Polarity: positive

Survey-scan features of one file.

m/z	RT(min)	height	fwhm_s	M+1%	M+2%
1624.363	4.86	4.8e1	3	-	-
1626.352	4.86	3.2e1	3	-	-
1593.413	4.86	3.0e1	3	-	-
1264.337	4.87	6.6e1	3	-	-
776.225	4.87	5.5e1	4	-	-
809.151	4.87	3.1e1	4	-	-
1233.322	4.87	2.8e1	3	-	-
1543.434	4.88	4.8e1	4	-	-
1512.402	4.88	4.1e1	3	-	-
1594.334	4.89	9.2e1	3	105	55
770.217	4.89	8.7e1	3	-	-
797.666	4.89	4.5e1	4	43	-
648.073	4.89	4.5e1	5	-	-
1563.430	4.89	4.2e1	4	-	-
1598.340	4.89	2.6e1	2	-	-
946.296	4.90	4.6e1	3	51	-
625.174	4.90	6.3e1	4	28	-
547.117	4.90	2.8e1	4	-	-
641.172	4.91	2.5e1	4	-	-
463.120	4.92	7.8e1	3	-	-
449.176	4.93	2.6e1	2	-	-
677.187	4.94	6.8e1	3	-	-
596.282	4.94	4.7e1	3	-	-
516.162	4.95	8.3e1	4	-	-
207.065	4.95	7.8e1	5	-	-
596.170	4.95	4.2e1	6	-	-
186.957	4.95	2.8e1	6	-	-
707.215	4.96	4.3e1	3	-	-
597.272	4.96	2.1e1	3	-	-
581.148	4.96	5.1e1	3	-	-
624.281	4.96	4.9e1	7	-	-
495.126	4.96	3.8e1	5	-	-
578.160	4.96	3.5e1	4	-	-
355.115	4.97	8.8e1	5	-	-
495.133	4.97	6.2e1	5	23	-
111.021	4.97	2.7e1	13	-	-
182.190	4.98	7.3e1	3	-	-
331.153	4.98	4.3e1	3	-	-
737.055	4.98	3.3e1	3	-	-
693.171	4.98	2.7e1	3	-	-
700.178	4.99	4.2e1	3	-	-
438.104	5.02	7.4e1	3	-	-
130.967	5.02	4.8e1	18	-	-
128.954	5.02	3.9e1	8	-	-
189.093	5.02	3.3e1	3	-	-
569.310	5.03	9.8e1	3	-	-
594.265	5.03	9.2e1	13	-	-
209.151	5.03	3.5e1	3	-	-
283.153	5.03	2.2e1	4	-	-
655.185	5.06	7.2e1	3	-	-
493.130	5.06	3.3e1	3	-	-
311.136	5.06	2.4e1	3	-	-
560.185	5.07	2.7e1	3	-	-
629.184	5.07	4.6e1	3	-	-
341.136	5.07	2.3e1	3	-	-
689.209	5.09	4.3e1	3	-	-
599.127	5.09	3.7e1	3	-	-
596.172	5.09	3.2e1	5	-	-
348.077	5.09	3.1e1	3	-	-
579.167	5.10	6.9e1	3	37	-
448.189	5.12	4.7e1	3	-	-
177.056	5.12	3.3e1	4	-	-
834.221	5.12	2.5e1	4	-	-
763.184	5.12	4.2e1	3	-	-
463.145	5.12	2.4e1	5	-	-
595.160	5.13	8.4e1	4	-	-
569.182	5.13	4.2e1	3	-	-
351.071	5.13	3.9e1	3	-	-
393.195	5.14	6.2e1	3	-	-
552.254	5.14	5.2e1	4	39	-
793.203	5.16	3.9e1	5	-	-
799.165	5.18	5.3e1	4	-	-
655.186	5.18	3.3e1	6	-	-
503.192	5.20	6.3e1	3	-	-
301.162	5.20	3.5e1	4	-	-
186.957	5.20	2.6e1	8	-	-
433.114	5.21	6.1e1	3	-	-
209.155	5.23	7.7e1	3	-	-
339.129	5.23	2.4e1	4	-	-
509.142	5.23	2.3e1	5	-	-
801.244	5.23	6.6e1	4	-	-
105.033	5.23	4.7e1	3	-	-
401.155	5.23	4.6e1	6	-	-
130.965	5.23	4.2e1	8	-	-
191.145	5.23	4.0e1	3	-	-
123.044	5.24	4.4e1	3	-	-
351.077	5.24	2.5e1	4	-	-
550.241	5.25	3.4e1	7	-	-
741.201	5.29	3.7e1	3	-	-
1532.293	5.29	3.4e1	3	-	-
469.045	5.29	4.3e1	3	-	-
713.243	5.29	2.2e1	6	-	-
833.210	5.29	2.1e1	4	-	-
525.127	5.30	4.4e1	3	-	-
1008.242	5.30	4.3e1	2	-	-
509.121	5.30	2.6e1	3	-	-
731.246	5.30	2.6e1	5	-	-
330.071	5.30	2.5e1	4	-	-
590.080	5.30	2.3e1	3	-	-
757.191	5.31	7.6e1	4	47	-
829.173	5.31	6.5e1	6	-	-
633.079	5.31	2.5e1	3	-	-
999.245	5.31	2.4e1	4	-	-
955.254	5.32	7.5e1	3	-	-
588.077	5.32	6.9e1	5	-	-
592.053	5.32	6.0e1	3	-	-
689.207	5.32	5.0e1	2	-	-
565.164	5.33	3.7e1	3	-	-
161.132	5.33	2.2e1	3	-	-
507.111	5.34	9.0e1	3	-	-
211.099	5.34	2.5e1	3	-	-
351.069	5.34	6.1e1	3	-	-
845.211	5.34	3.5e1	3	49	-
133.102	5.35	9.5e1	3	-	-
195.140	5.35	8.1e1	3	-	-
137.094	5.35	3.3e1	3	-	-
266.063	5.35	3.0e1	3	-	-
416.264	5.36	5.5e1	6	-	-
149.134	5.36	4.4e1	3	-	-
993.292	5.36	4.1e1	4	-	-
394.193	5.36	3.1e1	4	-	-
177.127	5.36	2.7e1	3	-	-
424.117	5.36	2.4e1	3	-	-
223.130	5.37	3.0e1	3	-	-
128.952	5.40	5.0e1	61	-	-
837.268	5.40	4.0e1	4	-	-
141.962	5.40	3.1e1	7	-	-
520.232	5.40	7.1e1	11	30	-
186.954	5.40	2.8e1	6	-	-
833.224	5.40	2.4e1	4	-	-
185.116	5.40	2.3e1	3	-	-
449.107	5.41	2.4e1	4	-	-
721.060	5.43	7.7e1	2	-	-
186.959	5.45	2.5e1	4	-	-
149.022	5.45	2.2e1	4	-	-
772.228	5.46	2.7e1	2	-	-
508.078	5.46	2.1e1	3	-	-
283.154	5.47	8.4e1	2	-	-
847.223	5.48	3.2e1	4	-	-
392.254	5.49	4.8e1	2	-	-
112.018	5.50	2.2e1	4	-	-
401.153	5.51	3.4e1	4	-	-
740.240	5.51	3.2e1	4	-	-
269.173	5.51	3.2e1	4	-	-
845.211	5.51	2.2e1	3	-	-
771.206	5.53	7.3e1	4	55	-
746.204	5.53	7.1e1	3	-	-
712.185	5.53	3.8e1	3	-	-
1377.401	5.53	3.1e1	3	-	-
711.194	5.54	9.6e1	3	-	-
671.197	5.54	8.7e1	4	-	-
516.153	5.54	8.2e1	2	-	-
761.212	5.54	3.6e1	3	51	-
447.221	5.54	3.2e1	3	-	-
514.145	5.54	3.2e1	2	-	-
653.185	5.54	2.9e1	4	-	-
491.115	5.55	5.8e1	4	-	-
755.238	5.55	3.1e1	3	-	-
141.958	5.56	3.8e1	11	-	-
836.265	5.56	2.2e1	4	-	-
557.158	5.57	3.9e1	4	-	-
433.240	5.58	8.9e1	3	-	-
635.290	5.58	8.0e1	3	-	-
271.189	5.58	6.1e1	3	-	-
130.970	5.58	5.3e1	5	-	-
793.196	5.58	2.5e1	4	-	-
613.308	5.58	2.5e1	4	-	-
595.290	5.59	9.7e1	3	-	-
285.170	5.59	4.6e1	6	-	-
742.240	5.63	2.3e1	4	-	-
563.284	5.66	7.7e1	3	-	-
454.249	5.66	2.7e1	4	-	-
519.244	5.67	5.2e1	4	-	-
769.200	5.68	8.4e1	2	-	-
419.144	5.68	5.2e1	3	-	-
283.154	5.68	2.4e1	3	-	-
568.181	5.69	5.8e1	3	-	-
141.959	5.69	3.4e1	11	-	-
659.167	5.70	6.0e1	2	-	-
285.170	5.71	4.2e1	5	-	-
493.130	5.72	7.8e1	4	-	-
431.189	5.72	6.2e1	3	28	-
711.189	5.72	8.7e1	4	-	-
774.266	5.72	5.2e1	3	-	-
821.286	5.72	5.1e1	4	-	-
671.195	5.72	3.8e1	4	-	-
578.120	5.74	2.2e1	3	-	-
130.967	5.77	5.1e1	37	-	-
253.140	5.77	4.2e1	3	-	-
549.120	5.78	5.8e1	4	-	-
330.078	5.78	2.5e1	5	-	-
601.113	5.80	3.3e1	3	-	-
635.278	5.81	6.7e1	3	-	-
271.192	5.81	6.5e1	3	-	-
186.958	5.82	3.3e1	3	-	-
745.196	5.83	8.7e1	3	-	-
468.232	5.84	7.1e1	3	-	-
219.100	5.84	4.9e1	2	-	-
754.247	5.84	3.9e1	2	-	-
141.960	5.85	3.9e1	12	-	-
113.964	5.86	6.0e1	78	-	-
227.027	5.86	3.7e1	3	-	-
139.037	5.89	7.3e1	4	-	-
237.956	5.89	7.3e1	3	-	-
727.197	5.89	3.4e1	4	-	-
527.158	5.93	5.5e1	4	-	-
689.210	5.94	6.2e1	4	43	-
930.489	5.94	3.6e1	3	-	-
341.146	5.94	2.6e1	4	-	-
1704.583	5.94	6.1e1	5	-	-
186.958	5.96	2.9e1	7	-	-
801.214	5.97	2.8e1	4	-	-
687.199	5.98	5.5e1	2	-	-
688.191	5.98	2.3e1	3	-	-
745.203	5.99	9.5e1	3	-	-
805.213	5.99	7.8e1	3	43	-
130.965	6.00	5.0e1	7	-	-
193.122	6.00	4.6e1	4	-	-
1495.819	6.01	2.4e1	3	-	-
1462.170	6.02	3.6e1	4	-	-
112.015	6.02	3.0e1	11	-	-
653.150	6.04	4.1e1	3	-	-
631.165	6.05	9.0e1	3	-	-
353.088	6.06	4.1e1	3	-	-
660.208	6.07	3.0e1	5	-	-
659.191	6.08	9.4e1	4	43	-
749.233	6.08	2.7e1	3	-	-
761.189	6.09	3.2e1	2	-	-
828.276	6.09	2.7e1	3	-	-
528.299	6.09	2.5e1	3	-	-
672.187	6.10	2.4e1	3	-	-
331.081	6.11	4.7e1	4	-	-
671.195	6.11	4.1e1	4	-	-
570.342	6.12	5.8e1	5	-	-
331.077	6.12	2.9e1	6	-	-
629.124	6.13	5.0e1	5	-	-
711.195	6.13	4.2e1	4	-	-
186.957	6.14	2.6e1	4	-	-
817.230	6.16	2.6e1	4	-	-
797.257	6.16	2.5e1	4	-	-
211.136	6.17	2.8e1	5	-	-
111.982	6.19	2.1e1	6	-	-
186.960	6.21	3.6e1	8	-	-
477.137	6.22	2.3e1	3	-	-
801.213	6.23	5.0e1	3	-	-
115.074	6.25	2.1e1	4	-	-
690.221	6.28	4.6e1	3	-	-
711.190	6.28	2.1e1	3	-	-
197.156	6.31	4.1e1	4	-	-
161.133	6.32	8.6e1	3	-	-
806.339	6.32	6.2e1	3	-	-
613.154	6.33	3.8e1	3	-	-
683.362	6.33	5.5e1	2	-	-
257.227	6.33	5.4e1	2	-	-
301.251	6.34	6.6e1	4	-	-
344.205	6.35	2.7e1	3	-	-
457.111	6.36	6.3e1	3	-	-
556.150	6.39	4.6e1	6	-	-
128.950	6.39	3.9e1	4	-	-
547.284	6.40	9.3e1	4	-	-
810.275	6.40	6.0e1	3	-	-
817.192	6.40	4.8e1	4	-	-
141.962	6.40	3.7e1	19	-	-
255.211	6.41	9.1e1	2	-	-
281.226	6.41	7.9e1	4	-	-
778.230	6.41	6.8e1	3	-	-
605.289	6.41	5.9e1	3	41	-
256.214	6.41	3.0e1	4	-	-
743.208	6.41	2.4e1	3	-	-
177.057	6.42	3.1e1	4	-	-
130.967	6.44	6.1e1	77	-	-
111.985	6.44	2.3e1	9	-	-
195.137	6.44	3.4e1	4	-	-
253.143	6.45	3.6e1	3	-	-
749.230	6.45	3.3e1	4	-	-
269.139	6.46	5.0e1	4	-	-
729.202	6.47	9.2e1	4	-	-
269.135	6.47	4.6e1	7	20	-
111.020	6.48	5.6e1	5	-	-
405.114	6.48	5.0e1	3	-	-
895.258	6.49	2.1e1	3	-	-
893.803	6.51	2.8e1	4	19	-
331.082	6.54	2.3e1	6	-	-
186.956	6.55	4.4e1	22	-	-
110.019	6.59	2.3e1	16	-	-
769.362	6.62	6.7e1	4	-	-
315.228	6.62	4.8e1	4	-	-
568.312	6.62	3.1e1	3	-	-
550.312	6.63	5.4e1	4	-	-
113.964	6.74	6.3e1	55	-	-
557.166	6.75	3.9e1	3	-	-
141.961	6.77	3.6e1	5	-	-
186.958	6.80	4.1e1	23	-	-
285.172	6.81	4.3e1	3	-	-
141.958	6.85	2.9e1	7	-	-
599.173	6.91	3.5e1	2	-	-
415.154	6.94	9.2e1	3	-	-
128.951	6.96	5.4e1	19	-	-
600.314	6.99	7.7e1	3	-	-
581.287	6.99	3.6e1	4	-	-
349.200	7.00	6.0e1	3	-	-
616.285	7.00	4.1e1	3	-	-
601.319	7.08	3.8e1	2	37	-
430.002	7.08	3.8e1	3	-	-
330.072	7.09	4.5e1	5	-	-
110.017	7.12	2.1e1	14	-	-
301.070	7.14	8.5e1	3	-	-
374.290	7.15	5.3e1	6	23	-
360.274	7.15	4.6e1	2	-	-
469.331	7.15	3.1e1	4	-	-
585.418	7.16	9.7e1	3	-	-
311.221	7.16	9.4e1	4	-	-
213.150	7.16	9.1e1	3	-	-
695.401	7.16	6.8e1	2	-	-
346.258	7.16	6.8e1	3	-	-
692.351	7.16	5.6e1	5	-	-
239.181	7.16	5.5e1	5	-	-
133.101	7.16	5.5e1	3	-	-
622.438	7.16	4.7e1	2	-	-
732.334	7.16	4.6e1	4	-	-
107.085	7.16	2.8e1	4	-	-
177.129	7.17	9.6e1	3	-	-
266.058	7.17	9.3e1	5	-	-
367.184	7.17	9.2e1	4	-	-
235.170	7.17	7.9e1	4	-	-
196.142	7.17	5.7e1	5	-	-
135.118	7.17	5.1e1	3	-	-
167.144	7.17	4.9e1	3	-	-
265.216	7.17	4.7e1	2	-	-
307.087	7.17	4.5e1	5	-	-
121.101	7.17	2.2e1	2	-	-
387.152	7.18	3.0e1	5	-	-
498.143	7.20	5.7e1	3	-	-
675.229	7.21	4.3e1	3	-	-
315.233	7.21	3.9e1	3	-	-
598.310	7.21	3.0e1	4	-	-
603.278	7.22	4.9e1	3	-	-
111.981	7.23	2.6e1	4	-	-
661.290	7.25	3.7e1	4	-	-
169.978	7.25	2.2e1	7	-	-
616.289	7.26	3.2e1	3	-	-
659.139	7.28	5.9e1	3	-	-
130.967	7.29	5.8e1	7	-	-
549.131	7.30	6.3e1	4	-	-
331.082	7.30	3.2e1	6	-	-
141.960	7.33	4.5e1	24	-	-
226.178	7.38	3.5e1	3	-	-
111.987	7.40	2.2e1	6	-	-
396.221	7.42	7.4e1	3	-	-
231.049	7.42	4.0e1	3	-	-
433.105	7.42	3.3e1	3	-	-
127.039	7.42	3.2e1	3	-	-
130.966	7.42	5.3e1	17	-	-
810.302	7.42	2.5e1	2	-	-
139.987	7.43	2.1e1	4	-	-
128.952	7.47	5.7e1	22	-	-
186.961	7.47	4.3e1	5	-	-
123.115	7.52	2.7e1	3	-	-
323.081	7.53	9.2e1	4	-	-
283.059	7.53	7.2e1	4	-	-
251.126	7.53	7.1e1	3	-	-
285.063	7.53	5.2e1	4	-	-
211.131	7.53	4.4e1	4	-	-
324.088	7.53	3.1e1	3	-	-
193.123	7.53	2.9e1	3	-	-
513.196	7.53	2.2e1	2	-	-
121.100	7.53	2.1e1	3	-	-
148.123	7.53	2.3e1	4	-	-
279.094	7.53	2.2e1	5	-	-
525.139	7.55	3.9e1	3	-	-
612.292	7.57	3.3e1	2	-	-
186.953	7.57	2.8e1	5	-	-
367.151	7.59	3.9e1	4	-	-
179.142	7.59	3.5e1	4	-	-
1102.572	7.59	2.1e1	3	-	-
196.142	7.59	9.1e1	4	-	-
348.273	7.59	7.9e1	3	-	-
721.398	7.59	7.2e1	3	45	66
589.445	7.59	6.4e1	3	-	-
699.430	7.59	6.4e1	4	43	-
596.298	7.59	6.2e1	3	-	-
135.118	7.59	6.0e1	3	14	-
313.232	7.59	4.9e1	4	-	-
710.398	7.59	4.7e1	3	-	-
851.544	7.59	4.6e1	4	54	-
151.114	7.59	4.6e1	4	-	-
1047.649	7.59	3.2e1	3	-	-
509.374	7.59	2.8e1	3	-	-
705.435	7.59	2.2e1	4	-	-
388.170	7.59	2.2e1	3	-	-
1044.639	7.60	8.4e1	3	-	-
1098.554	7.60	6.9e1	4	62	78
133.101	7.60	6.3e1	4	-	-
167.142	7.60	5.9e1	5	-	-
171.104	7.60	5.5e1	3	-	-
259.206	7.60	5.4e1	4	-	-
362.288	7.60	5.2e1	5	-	-
267.068	7.60	5.1e1	4	-	-
696.386	7.60	3.7e1	4	-	-
150.140	7.60	3.1e1	2	-	-
